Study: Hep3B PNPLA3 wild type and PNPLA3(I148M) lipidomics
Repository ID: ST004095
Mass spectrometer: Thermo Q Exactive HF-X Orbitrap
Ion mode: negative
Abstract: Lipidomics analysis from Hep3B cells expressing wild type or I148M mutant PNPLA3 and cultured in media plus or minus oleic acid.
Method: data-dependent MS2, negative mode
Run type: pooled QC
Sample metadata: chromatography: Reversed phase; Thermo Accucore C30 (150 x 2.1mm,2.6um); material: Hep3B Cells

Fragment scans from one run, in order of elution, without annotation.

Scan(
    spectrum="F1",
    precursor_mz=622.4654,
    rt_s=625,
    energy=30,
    ms2={62.0928: 3057, 69.8879: 2212, 112.9845: 3787, 208.0348: 2505, 302.8384: 10000, 433.2080: 2585, 475.7081: 2783, 622.4580: 2646}
)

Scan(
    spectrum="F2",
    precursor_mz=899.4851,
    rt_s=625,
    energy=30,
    ms2={281.2487: 2708, 289.7841: 2842, 302.8355: 10000, 376.2056: 3105, 429.2195: 3005, 508.6081: 2910, 529.6865: 3396, 847.3627: 3433}
)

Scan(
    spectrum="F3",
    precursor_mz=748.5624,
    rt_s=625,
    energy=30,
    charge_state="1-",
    ms2={62.0610: 471, 134.9986: 423, 148.9478: 409, 152.9949: 646, 168.0424: 1791, 194.2151: 401, 227.2014: 961, 253.2174: 864, 255.2327: 10000, 256.2361: 6069, 281.2487: 8232, 282.2519: 6240, 302.8197: 1019, 302.8401: 1010, 688.5471: 1871}
)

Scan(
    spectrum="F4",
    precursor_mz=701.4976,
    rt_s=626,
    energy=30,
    ms2={62.0542: 5098, 79.0983: 3396, 88.9750: 3774, 93.8835: 3716, 136.9053: 4331, 143.9735: 4067, 145.0861: 4128, 302.8232: 10000, 315.3678: 4146, 475.2398: 5479, 669.6528: 4368}
)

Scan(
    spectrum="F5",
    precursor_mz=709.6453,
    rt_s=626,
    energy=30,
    ms2={62.0525: 5576, 65.0594: 3547, 65.9228: 3352, 76.0816: 3069, 154.0618: 3289, 175.0803: 3064, 302.8178: 6318, 302.8388: 10000, 368.7429: 3384, 454.8953: 3364, 485.7364: 3989, 537.0637: 3982, 701.6756: 4680}
)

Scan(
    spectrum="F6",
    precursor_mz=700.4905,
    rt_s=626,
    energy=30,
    ms2={62.0809: 4143, 69.9605: 2317, 85.8659: 2123, 95.0693: 2335, 150.9533: 2301, 152.8277: 2340, 253.2169: 7627, 255.9251: 2522, 267.2328: 8784, 302.8370: 10000, 503.7384: 2747, 520.4621: 2294, 539.4389: 2581, 554.1052: 2686, 570.4562: 2397}
)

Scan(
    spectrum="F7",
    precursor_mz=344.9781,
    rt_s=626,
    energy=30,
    ms2={62.0546: 6470, 280.9827: 9185, 295.0064: 4541, 301.1644: 5020, 302.8224: 10000}
)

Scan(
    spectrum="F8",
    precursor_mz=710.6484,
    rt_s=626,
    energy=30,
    ms2={50.9599: 2668, 62.0536: 3357, 89.8962: 3250, 111.0125: 2817, 203.9902: 2964, 221.7823: 3474, 302.8219: 10000, 302.8418: 5854, 357.1985: 3442, 442.9238: 3379, 468.8716: 3247}
)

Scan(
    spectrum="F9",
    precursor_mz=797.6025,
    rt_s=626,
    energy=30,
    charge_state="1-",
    ms2={61.9200: 337, 62.0888: 428, 68.9946: 2573, 70.8964: 356, 112.9845: 10000, 216.8987: 340, 235.1918: 341, 239.7493: 348, 302.8334: 1796, 382.7065: 413, 575.5343: 485, 650.6350: 424, 703.3665: 771}
)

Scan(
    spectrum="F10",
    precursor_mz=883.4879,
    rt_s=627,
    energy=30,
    ms2={62.0791: 1013, 78.9580: 1545, 152.9950: 2947, 166.0300: 748, 185.0315: 870, 223.0012: 1841, 241.0118: 10000, 255.2329: 1505, 257.2281: 2017, 259.0225: 729, 266.3250: 775, 283.2642: 9878, 297.0382: 1378, 301.2169: 6372, 302.8252: 2913, 302.8460: 1187, 419.2574: 2791, 439.9903: 707, 533.5948: 788, 538.6379: 710, 547.5193: 725, 581.3109: 1772}
)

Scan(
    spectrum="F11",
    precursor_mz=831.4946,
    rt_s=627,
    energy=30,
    ms2={88.0487: 3125, 159.0224: 3457, 301.2179: 5552, 302.8215: 10000, 320.3009: 3750, 342.0373: 4126, 354.2998: 3228, 689.9252: 3347, 691.1434: 3501, 702.3748: 5122}
)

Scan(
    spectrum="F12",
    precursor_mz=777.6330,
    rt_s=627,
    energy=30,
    ms2={62.0635: 2188, 68.9945: 2996, 104.1288: 1940, 112.9805: 1862, 112.9844: 10000, 167.0315: 1614, 176.2113: 1875, 235.1414: 1819, 245.2189: 1963, 245.2343: 1847, 283.2542: 1991, 302.8343: 7358, 472.8195: 1963, 632.1583: 2148, 702.2393: 2834, 730.2614: 1981}
)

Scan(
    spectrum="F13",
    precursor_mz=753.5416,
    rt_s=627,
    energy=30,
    ms2={62.0622: 4060, 70.9526: 3032, 88.8989: 2290, 106.9803: 3135, 180.8377: 2798, 206.0264: 2695, 244.8913: 3406, 258.1554: 3218, 261.8658: 2374, 277.2431: 2522, 302.8138: 4421, 302.8346: 10000, 363.8139: 2578, 403.7404: 2891, 419.3782: 2981, 429.3152: 2642, 568.1540: 2993}
)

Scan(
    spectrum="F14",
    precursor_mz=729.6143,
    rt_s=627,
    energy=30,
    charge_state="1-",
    ms2={62.0876: 5371, 94.0778: 3740, 163.8528: 4187, 212.1298: 4373, 267.2333: 4346, 268.2372: 4395, 302.8205: 10000, 302.8408: 8418, 377.3576: 5571, 393.2386: 3394, 439.3339: 3865, 538.1631: 4429, 618.9562: 4077}
)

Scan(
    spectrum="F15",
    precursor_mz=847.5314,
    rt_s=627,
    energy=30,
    ms2={61.9343: 2382, 62.0817: 2932, 83.0143: 2357, 241.0117: 2742, 281.2479: 3616, 302.8238: 10000, 305.0052: 2322, 310.3878: 2664, 440.2756: 2852, 486.5276: 2419, 498.9038: 2625, 538.6458: 2661, 702.3453: 2786}
)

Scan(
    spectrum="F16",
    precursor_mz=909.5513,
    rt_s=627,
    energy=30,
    ms2={84.0232: 2173, 114.9593: 2384, 201.2160: 2058, 209.0922: 2307, 281.2488: 7729, 302.8367: 10000, 465.4426: 3076, 546.4672: 2334, 551.1180: 3022, 580.2072: 2544, 598.7714: 2468, 610.0338: 2325, 613.3795: 2869, 643.3885: 2400, 655.7433: 2786, 703.1371: 3923, 846.7377: 2498}
)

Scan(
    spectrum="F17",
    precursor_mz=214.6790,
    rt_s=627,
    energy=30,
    ms2={53.9486: 5415, 62.0818: 10000, 64.0314: 7007, 86.8794: 5127, 149.9907: 5571, 168.1858: 5762}
)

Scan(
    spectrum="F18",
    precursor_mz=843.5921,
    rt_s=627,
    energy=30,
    ms2={58.9027: 3394, 89.0135: 3501, 115.9193: 6567, 116.9568: 2996, 154.1492: 3640, 231.7556: 3196, 302.8392: 10000, 307.3599: 3257, 379.1846: 3291, 562.8479: 3777, 609.8962: 3799, 702.2170: 4790}
)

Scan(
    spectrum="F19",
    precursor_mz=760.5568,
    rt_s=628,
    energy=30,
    ms2={62.0625: 3979, 76.9764: 5186, 214.9213: 10000, 214.9332: 8296, 302.8253: 5762, 442.2260: 5078, 561.8737: 5771, 703.1902: 5933}
)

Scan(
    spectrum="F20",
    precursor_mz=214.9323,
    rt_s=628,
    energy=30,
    ms2={101.0980: 8055, 101.1232: 10000, 200.0705: 9205}
)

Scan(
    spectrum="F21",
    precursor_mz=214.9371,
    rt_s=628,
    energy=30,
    ms2={51.8339: 8366, 78.0039: 8864, 85.7399: 8338, 86.2936: 9501, 89.5540: 7916, 96.6656: 8289, 105.8125: 9384, 113.5055: 8518, 115.6951: 8601, 122.3217: 8899, 134.2302: 10000, 140.2125: 9238}
)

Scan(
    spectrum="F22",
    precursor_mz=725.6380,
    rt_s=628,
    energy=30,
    ms2={86.9856: 2957, 171.8197: 3174, 212.9605: 10000, 212.9727: 6943, 377.3940: 3638, 411.2001: 3159, 701.7738: 4163}
)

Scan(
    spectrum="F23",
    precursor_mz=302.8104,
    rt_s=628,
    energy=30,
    ms2={62.0931: 10000, 80.0943: 4773, 82.9449: 4660, 184.7829: 5507}
)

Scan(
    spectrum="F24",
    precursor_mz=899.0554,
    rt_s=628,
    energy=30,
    ms2={146.8876: 2390, 169.1633: 2561, 179.2060: 2123, 210.9267: 2302, 302.8354: 10000, 364.3174: 2385, 393.9565: 2500, 421.3799: 2321, 491.0310: 2426, 626.7883: 2360, 703.1063: 3430, 845.6990: 3303}
)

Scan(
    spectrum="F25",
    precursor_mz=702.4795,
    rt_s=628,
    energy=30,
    ms2={72.9847: 2651, 78.0492: 3027, 99.9671: 2942, 112.9115: 2759, 122.1143: 3274, 211.9784: 2708, 214.9308: 10000, 239.2020: 2876, 241.2167: 7275, 253.2167: 9692, 255.2315: 3503, 299.1580: 3562}
)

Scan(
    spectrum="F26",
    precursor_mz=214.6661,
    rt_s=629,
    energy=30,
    ms2={55.0260: 8135, 62.0575: 10000, 90.0814: 6880, 123.0892: 6831, 143.1643: 7354, 180.9155: 6758, 189.9536: 7646}
)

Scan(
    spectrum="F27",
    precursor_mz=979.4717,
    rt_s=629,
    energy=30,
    ms2={72.0462: 968, 75.9881: 980, 156.1807: 1058, 211.0325: 2206, 211.0422: 10000, 245.1552: 953, 247.0614: 1080, 302.8387: 2009, 486.0038: 999, 939.0536: 1012}
)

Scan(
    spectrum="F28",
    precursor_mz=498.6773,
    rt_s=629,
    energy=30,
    ms2={61.0445: 2371, 61.9872: 3669, 88.0150: 2419, 98.1349: 2396, 104.9519: 2612, 116.1323: 2332, 186.0012: 2423, 212.0033: 3647, 212.0123: 10000, 212.0254: 9893, 302.8215: 3020, 302.8378: 2472, 377.7610: 2957}
)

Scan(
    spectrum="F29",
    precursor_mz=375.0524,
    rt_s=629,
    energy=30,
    ms2={60.9815: 2283, 62.0681: 3223, 199.0776: 2104, 212.8224: 2219, 247.1246: 2274, 302.8340: 10000, 305.0566: 2478, 326.4024: 2200}
)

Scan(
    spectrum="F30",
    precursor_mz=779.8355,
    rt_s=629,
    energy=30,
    ms2={62.0653: 4421, 112.9843: 5581, 302.8200: 8008, 302.8400: 10000, 492.9745: 4209, 650.8029: 4099, 666.1009: 5337, 702.3897: 5967}
)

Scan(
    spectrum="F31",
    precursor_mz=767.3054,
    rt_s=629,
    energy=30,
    ms2={109.8921: 3804, 302.8212: 10000, 302.8431: 7036, 451.0513: 4370, 532.1559: 4619, 760.0208: 4558}
)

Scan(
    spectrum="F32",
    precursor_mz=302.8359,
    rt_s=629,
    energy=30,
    ms2={62.0750: 5654, 71.9518: 3262, 152.9234: 3083, 208.0988: 3608, 220.1819: 3884, 302.8395: 10000}
)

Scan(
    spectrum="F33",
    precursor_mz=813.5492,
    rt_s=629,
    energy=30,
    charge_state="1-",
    ms2={84.9575: 1469, 112.9845: 10000, 127.1238: 1523, 234.1092: 1332, 302.8371: 5649, 341.9780: 1514, 353.2323: 1346, 424.6537: 1401, 702.9044: 2286, 800.2188: 1417}
)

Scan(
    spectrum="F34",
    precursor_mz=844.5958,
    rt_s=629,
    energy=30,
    ms2={62.0885: 2683, 90.0746: 1993, 115.9196: 2881, 123.9090: 2047, 302.8344: 10000, 425.0256: 2012, 430.7404: 2035, 486.5510: 2135, 703.3215: 3428, 758.7966: 1971, 798.9051: 2253, 840.8026: 2466}
)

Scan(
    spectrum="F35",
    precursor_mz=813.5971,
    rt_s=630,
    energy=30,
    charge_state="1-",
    ms2={62.0633: 1843, 68.9947: 2515, 75.9361: 1339, 103.0006: 1609, 112.9844: 10000, 302.8175: 2930, 302.8387: 4216, 376.7816: 1406, 377.4455: 2491, 723.2667: 1682, 743.6553: 1548}
)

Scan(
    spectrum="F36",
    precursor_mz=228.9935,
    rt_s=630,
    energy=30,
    ms2={59.0127: 400, 68.9946: 1119, 103.0191: 478, 112.9845: 10000, 132.9908: 875, 182.9879: 3889, 203.8762: 511}
)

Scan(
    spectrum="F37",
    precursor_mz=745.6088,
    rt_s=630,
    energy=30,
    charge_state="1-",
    ms2={302.8249: 9487, 387.1963: 7808, 415.7233: 10000, 418.8290: 9390, 435.5062: 8223, 542.9934: 7695, 578.8342: 7451}
)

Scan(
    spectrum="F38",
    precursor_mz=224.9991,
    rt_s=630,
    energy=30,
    ms2={52.0031: 1727, 53.9991: 1515, 62.0602: 2035, 94.9230: 1665, 102.9550: 1555, 105.9589: 1591, 111.0051: 10000, 124.9763: 1555, 150.1728: 1917, 152.1858: 1649, 175.9711: 1709, 181.0079: 4136, 195.7839: 1736, 215.1274: 1632, 224.9985: 6172}
)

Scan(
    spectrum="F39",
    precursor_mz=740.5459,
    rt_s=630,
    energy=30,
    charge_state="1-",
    ms2={62.0875: 1220, 84.0120: 1005, 91.0261: 1133, 142.0485: 1105, 241.2171: 4089, 255.2331: 1533, 277.2175: 3862, 288.2925: 10000, 302.8292: 5400, 377.9427: 963, 397.4229: 1025, 416.6600: 1148, 424.1181: 978, 445.2154: 944, 598.3118: 1088, 702.9991: 1205, 703.2511: 1400}
)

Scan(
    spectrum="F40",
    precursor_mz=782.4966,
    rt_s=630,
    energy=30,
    ms2={55.9318: 3091, 62.0683: 4473, 64.9464: 3228, 101.0981: 3621, 110.9818: 2976, 138.8233: 3364, 200.8852: 3562, 216.1989: 3315, 236.0288: 3198, 255.2330: 3774, 282.8352: 3984, 302.8211: 10000, 302.8439: 6768, 338.3115: 3953, 393.1835: 4146, 433.8374: 4314}
)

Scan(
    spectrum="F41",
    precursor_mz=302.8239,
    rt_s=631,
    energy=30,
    ms2={60.9082: 7527, 62.0712: 10000, 90.1257: 7258, 264.8228: 6864, 296.2235: 7252}
)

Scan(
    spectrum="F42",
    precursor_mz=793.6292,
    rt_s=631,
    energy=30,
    ms2={62.0847: 3179, 103.8528: 1976, 112.9844: 5732, 147.0009: 1859, 302.8259: 10000, 702.6060: 2581}
)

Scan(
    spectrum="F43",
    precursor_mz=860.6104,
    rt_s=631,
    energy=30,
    ms2={64.9073: 5591, 129.9048: 4822, 235.2952: 5430, 302.8268: 10000, 581.8262: 5464}
)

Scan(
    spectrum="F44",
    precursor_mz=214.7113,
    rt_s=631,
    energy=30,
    ms2={73.9870: 9466, 108.0347: 10000, 174.1650: 9860}
)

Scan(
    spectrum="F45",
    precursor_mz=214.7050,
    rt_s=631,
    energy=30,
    ms2={81.0490: 8701, 100.8779: 8813, 163.9458: 10000, 164.0033: 8486}
)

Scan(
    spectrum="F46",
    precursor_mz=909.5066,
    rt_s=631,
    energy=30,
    ms2={105.9184: 1489, 164.0166: 1677, 173.8859: 1549, 241.0112: 2510, 281.2485: 10000, 302.8347: 6157, 324.2984: 1450, 347.8650: 1765, 360.7044: 1628, 468.0221: 1545, 653.5302: 1567, 702.3206: 1992, 899.5316: 1714}
)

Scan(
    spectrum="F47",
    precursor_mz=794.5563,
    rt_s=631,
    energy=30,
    ms2={62.0599: 4893, 100.0685: 3884, 112.9847: 5376, 137.1327: 4053, 155.9000: 5479, 157.8174: 4092, 206.1409: 4180, 209.7598: 4963, 271.2271: 10000, 294.1158: 4141, 302.8202: 9438, 302.8400: 9316, 465.1706: 4431, 467.6687: 4385, 513.6258: 4731, 701.8738: 9712, 721.7991: 4368}
)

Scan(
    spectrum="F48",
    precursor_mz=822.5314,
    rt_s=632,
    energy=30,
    ms2={62.0075: 1517, 99.0064: 1471, 114.0527: 1558, 148.9812: 1304, 211.1865: 4561, 211.1993: 10000, 294.1324: 1445, 302.8314: 3933, 505.1699: 1599}
)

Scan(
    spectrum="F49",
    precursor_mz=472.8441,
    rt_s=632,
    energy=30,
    ms2={50.9055: 2104, 62.0779: 2532, 83.9098: 2184, 106.9853: 1975, 109.0229: 2137, 133.0067: 1963, 172.8046: 2039, 231.0512: 2008, 302.8341: 10000, 390.0344: 3086, 414.2990: 2571, 422.5105: 2411}
)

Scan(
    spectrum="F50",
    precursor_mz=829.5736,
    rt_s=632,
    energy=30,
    ms2={65.9765: 2988, 69.9751: 2808, 76.0403: 2939, 77.1021: 2986, 182.0620: 3477, 223.1794: 3071, 266.7553: 3982, 289.7210: 3137, 302.8216: 10000, 302.8424: 5967, 389.3768: 3604, 491.0474: 3457, 701.6757: 4229}
)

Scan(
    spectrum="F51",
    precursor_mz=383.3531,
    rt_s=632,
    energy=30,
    ms2={51.9859: 1447, 68.9609: 1448, 86.8842: 1405, 116.9962: 1375, 148.1369: 1691, 191.0913: 1483, 211.9086: 3091, 211.9220: 10000, 239.2121: 1396, 246.8474: 1339, 302.8207: 1571, 302.8382: 2250, 345.3538: 1421, 383.3536: 9434}
)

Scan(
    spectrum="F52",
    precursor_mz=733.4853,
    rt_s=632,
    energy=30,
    ms2={62.0066: 1038, 88.9244: 1079, 91.0934: 1169, 152.9948: 1248, 211.2336: 10000, 255.2334: 1301, 280.0570: 1058, 302.8326: 2998, 581.5828: 1270, 693.2158: 1288}
)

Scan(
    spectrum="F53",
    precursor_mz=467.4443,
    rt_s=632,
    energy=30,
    ms2={62.0050: 1381, 101.0446: 1208, 168.9628: 1071, 211.2232: 10000, 211.2342: 1376, 241.7663: 1081, 253.9618: 1209, 263.8746: 1104, 283.0726: 1248, 302.8316: 3210, 385.4602: 1189, 392.6546: 1259, 423.2339: 1147, 441.8326: 1588, 454.7088: 1097}
)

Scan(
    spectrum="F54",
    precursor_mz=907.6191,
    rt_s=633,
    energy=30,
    ms2={77.9290: 2188, 130.1714: 2122, 245.2027: 2122, 246.7671: 2357, 302.8319: 10000, 623.4625: 2313}
)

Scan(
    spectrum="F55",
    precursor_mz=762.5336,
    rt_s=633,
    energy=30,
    ms2={107.8799: 666, 123.9456: 797, 127.0601: 675, 140.0109: 2035, 196.0374: 1288, 239.2015: 4294, 241.2168: 3945, 253.2170: 7842, 255.2328: 1865, 257.2274: 2251, 279.2329: 2003, 281.2483: 10000, 301.2166: 8062, 302.8289: 2764, 303.2330: 3726, 416.9306: 674, 684.3571: 706, 701.7390: 751, 721.8506: 795}
)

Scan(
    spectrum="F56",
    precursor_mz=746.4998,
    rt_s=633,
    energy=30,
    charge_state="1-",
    ms2={61.9872: 5977, 62.0784: 4070, 62.9665: 2463, 78.9579: 3147, 90.1167: 2812, 112.0087: 2949, 152.9947: 7134, 221.9588: 2910, 231.9931: 2681, 255.2328: 6401, 281.2487: 3005, 302.8226: 10000, 302.8434: 6323, 491.4070: 3118, 519.8754: 3638, 701.8034: 3464, 702.3608: 3423}
)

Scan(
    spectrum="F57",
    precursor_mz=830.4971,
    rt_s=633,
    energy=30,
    ms2={62.0767: 3015, 284.3482: 3584, 302.8193: 6270, 302.8390: 10000, 324.2166: 3330, 341.1867: 3540, 368.1651: 4014, 702.3902: 4612}
)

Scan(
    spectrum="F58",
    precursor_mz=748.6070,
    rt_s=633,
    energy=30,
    ms2={78.9579: 1604, 168.0422: 6113, 169.0460: 730, 253.2161: 222, 255.2328: 375, 302.8264: 717, 687.5442: 375, 688.4472: 214, 688.5477: 10000, 703.1993: 315}
)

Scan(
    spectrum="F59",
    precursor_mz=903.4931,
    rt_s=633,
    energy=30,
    ms2={85.8668: 994, 127.0053: 1043, 133.9052: 1159, 210.8419: 3550, 210.8546: 10000, 278.1121: 1084, 280.7780: 1192, 302.8231: 2393, 328.9951: 1116, 353.4002: 1124, 643.5635: 1115, 755.5766: 1124, 841.2363: 1102}
)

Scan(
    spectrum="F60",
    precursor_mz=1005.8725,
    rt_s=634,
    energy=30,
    ms2={75.9596: 4727, 87.9048: 4470, 91.9850: 4390, 93.9721: 4250, 105.8893: 4829, 152.0211: 4880, 208.0970: 4878, 215.2560: 9780, 215.2670: 10000, 270.2679: 4973, 316.3393: 5337, 340.1824: 5063, 483.4594: 5151, 492.6637: 5288, 679.0332: 5078, 775.1594: 5576, 783.6135: 5322}
)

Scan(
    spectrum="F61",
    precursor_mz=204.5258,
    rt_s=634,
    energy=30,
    ms2={83.9128: 7959, 142.8960: 7856, 145.0760: 10000, 156.0180: 8525, 162.8926: 9062, 181.0067: 8936}
)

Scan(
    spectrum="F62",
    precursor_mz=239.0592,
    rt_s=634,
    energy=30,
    ms2={105.9429: 1360, 154.0624: 1669, 193.0924: 1406, 195.1383: 3538, 204.0098: 1694, 214.9359: 4897, 223.0280: 10000}
)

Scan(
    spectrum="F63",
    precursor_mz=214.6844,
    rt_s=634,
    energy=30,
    ms2={162.9491: 8964, 171.9323: 10000, 190.9445: 8928}
)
